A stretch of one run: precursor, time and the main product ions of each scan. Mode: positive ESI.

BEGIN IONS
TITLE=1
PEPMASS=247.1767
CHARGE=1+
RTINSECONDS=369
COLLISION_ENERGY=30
60.056 100
101.469 3
142.191 3
214.718 18
END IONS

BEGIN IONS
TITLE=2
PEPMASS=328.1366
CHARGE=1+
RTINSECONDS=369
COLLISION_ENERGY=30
60.056 100
END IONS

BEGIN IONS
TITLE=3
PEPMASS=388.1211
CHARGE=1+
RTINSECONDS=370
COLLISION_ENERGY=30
60.056 100
END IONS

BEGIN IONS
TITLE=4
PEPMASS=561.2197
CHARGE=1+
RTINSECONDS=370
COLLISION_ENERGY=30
60.056 100
END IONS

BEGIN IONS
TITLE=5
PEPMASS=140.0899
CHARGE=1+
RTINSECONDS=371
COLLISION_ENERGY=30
97.084 7
113.079 2
140.090 100
END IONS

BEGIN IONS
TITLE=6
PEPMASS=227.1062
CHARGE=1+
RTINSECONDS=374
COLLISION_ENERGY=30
196.064 100
END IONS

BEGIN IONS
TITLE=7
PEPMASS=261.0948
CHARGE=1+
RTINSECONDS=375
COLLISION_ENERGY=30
261.030 1
261.095 100
END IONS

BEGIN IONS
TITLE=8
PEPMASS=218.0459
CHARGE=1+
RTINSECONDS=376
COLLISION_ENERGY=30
85.029 3
114.091 2
172.133 1
218.046 100
END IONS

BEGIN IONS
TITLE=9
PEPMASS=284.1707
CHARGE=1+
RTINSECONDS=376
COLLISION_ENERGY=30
89.107 100
253.128 70
END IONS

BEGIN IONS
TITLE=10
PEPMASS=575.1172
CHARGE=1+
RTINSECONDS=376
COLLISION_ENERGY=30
215.004 12
215.031 10
315.134 21
575.116 100
END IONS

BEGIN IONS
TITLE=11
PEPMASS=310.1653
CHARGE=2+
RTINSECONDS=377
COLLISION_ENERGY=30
59.073 3
92.552 1
114.565 3
126.068 3
144.102 2
175.040 2
207.066 3
214.748 3
251.092 100
252.095 8
280.120 1
310.165 78
332.127 10
END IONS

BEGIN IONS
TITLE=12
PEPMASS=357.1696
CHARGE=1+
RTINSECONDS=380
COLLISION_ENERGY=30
60.086 1
69.070 7
87.080 3
97.862 2
133.068 13
151.079 100
164.074 2
194.983 2
213.065 7
213.091 8
236.102 2
250.133 1
END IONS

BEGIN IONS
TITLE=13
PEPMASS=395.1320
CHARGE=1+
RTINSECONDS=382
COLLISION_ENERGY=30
213.790 1
395.132 100
END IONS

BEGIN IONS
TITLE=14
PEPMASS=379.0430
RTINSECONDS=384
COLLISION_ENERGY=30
84.081 30
85.084 14
132.084 95
133.088 49
217.105 100
379.044 14
END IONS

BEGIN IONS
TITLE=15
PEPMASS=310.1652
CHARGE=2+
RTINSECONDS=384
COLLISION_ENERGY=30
58.065 5
59.073 12
86.097 2
92.552 6
114.565 11
126.068 12
144.102 6
170.058 4
175.039 3
185.141 3
207.066 4
229.131 5
251.092 100
252.095 8
310.165 82
332.126 40
333.129 4
END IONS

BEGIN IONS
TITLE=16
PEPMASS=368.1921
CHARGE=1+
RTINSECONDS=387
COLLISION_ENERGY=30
190.159 91
206.081 100
223.874 52
250.846 55
END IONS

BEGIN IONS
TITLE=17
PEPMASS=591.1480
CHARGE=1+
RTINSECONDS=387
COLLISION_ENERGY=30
68.943 6
148.962 6
192.955 6
340.253 6
591.144 100
END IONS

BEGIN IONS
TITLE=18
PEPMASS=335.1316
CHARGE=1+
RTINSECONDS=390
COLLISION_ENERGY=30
173.079 4
335.131 100
END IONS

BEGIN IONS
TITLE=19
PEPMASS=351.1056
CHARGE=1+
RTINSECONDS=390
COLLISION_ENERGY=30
351.105 100
END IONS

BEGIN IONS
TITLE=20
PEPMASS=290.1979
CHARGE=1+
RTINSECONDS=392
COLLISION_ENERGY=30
128.049 1
145.052 6
160.076 100
259.179 2
290.198 4
END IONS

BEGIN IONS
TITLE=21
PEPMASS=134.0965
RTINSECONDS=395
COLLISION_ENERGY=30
132.081 2
134.097 100
END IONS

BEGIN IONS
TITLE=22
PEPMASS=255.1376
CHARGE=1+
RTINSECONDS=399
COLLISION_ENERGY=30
210.080 100
211.082 1
END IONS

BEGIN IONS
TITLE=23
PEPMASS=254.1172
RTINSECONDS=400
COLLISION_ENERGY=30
195.113 1
210.080 100
254.117 9
END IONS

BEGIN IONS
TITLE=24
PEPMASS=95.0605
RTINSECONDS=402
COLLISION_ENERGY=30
68.050 14
95.060 100
END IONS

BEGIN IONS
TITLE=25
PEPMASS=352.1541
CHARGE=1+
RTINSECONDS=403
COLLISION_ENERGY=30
125.071 1
143.082 28
153.164 1
220.119 100
END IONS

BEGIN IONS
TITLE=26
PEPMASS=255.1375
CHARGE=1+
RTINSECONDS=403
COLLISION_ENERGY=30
53.128 3
66.390 3
73.765 4
78.857 3
87.227 4
112.896 6
113.792 3
163.362 4
185.095 4
210.080 100
218.474 15
END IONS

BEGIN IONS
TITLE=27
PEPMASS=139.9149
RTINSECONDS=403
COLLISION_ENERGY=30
79.066 94
82.112 100
133.054 96
END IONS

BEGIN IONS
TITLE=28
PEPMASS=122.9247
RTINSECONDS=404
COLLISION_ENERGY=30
73.901 79
80.050 100
END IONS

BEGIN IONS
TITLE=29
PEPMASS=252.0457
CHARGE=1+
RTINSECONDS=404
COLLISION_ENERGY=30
96.081 100
110.097 56
113.091 38
138.128 75
161.025 45
END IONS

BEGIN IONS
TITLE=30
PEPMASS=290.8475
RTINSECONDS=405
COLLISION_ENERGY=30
60.056 4
72.081 3
73.084 1
114.103 2
115.106 1
122.925 100
131.129 20
132.134 9
160.076 5
161.079 6
206.886 8
END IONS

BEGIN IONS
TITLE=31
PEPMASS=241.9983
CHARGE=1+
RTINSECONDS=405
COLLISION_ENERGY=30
54.082 1
241.998 100
END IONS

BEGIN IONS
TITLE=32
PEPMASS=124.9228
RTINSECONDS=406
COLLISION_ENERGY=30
81.045 100
82.065 16
END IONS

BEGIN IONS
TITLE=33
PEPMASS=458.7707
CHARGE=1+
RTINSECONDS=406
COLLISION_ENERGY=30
122.925 100
206.886 51
290.847 5
END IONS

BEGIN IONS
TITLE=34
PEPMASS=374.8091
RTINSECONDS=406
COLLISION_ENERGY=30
103.105 1
122.925 100
206.886 50
END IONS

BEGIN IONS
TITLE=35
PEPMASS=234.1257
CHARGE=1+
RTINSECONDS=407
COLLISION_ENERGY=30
52.911 20
111.031 24
170.100 39
234.125 100
END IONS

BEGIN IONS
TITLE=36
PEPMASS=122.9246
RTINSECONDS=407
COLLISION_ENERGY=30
52.514 96
54.325 92
90.091 100
115.022 96
117.619 92
END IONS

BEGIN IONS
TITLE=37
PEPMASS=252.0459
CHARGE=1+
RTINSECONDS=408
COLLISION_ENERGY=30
59.561 9
80.216 8
91.624 10
104.552 8
108.466 9
119.683 8
129.857 10
152.955 8
212.792 100
END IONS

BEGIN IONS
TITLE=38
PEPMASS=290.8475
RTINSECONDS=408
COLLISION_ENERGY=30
122.925 100
206.886 8
END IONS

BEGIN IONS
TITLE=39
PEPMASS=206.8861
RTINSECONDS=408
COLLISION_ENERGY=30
122.925 100
END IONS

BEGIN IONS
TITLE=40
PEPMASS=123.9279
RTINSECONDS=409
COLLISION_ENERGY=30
65.098 82
73.929 97
85.990 100
END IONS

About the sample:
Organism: Arabidopsis thaliana
Acquired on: Thermo Q Exactive HF hybrid Orbitrap
Sample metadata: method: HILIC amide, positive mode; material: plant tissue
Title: Arabidopsis Nit1 knockout metabolomics
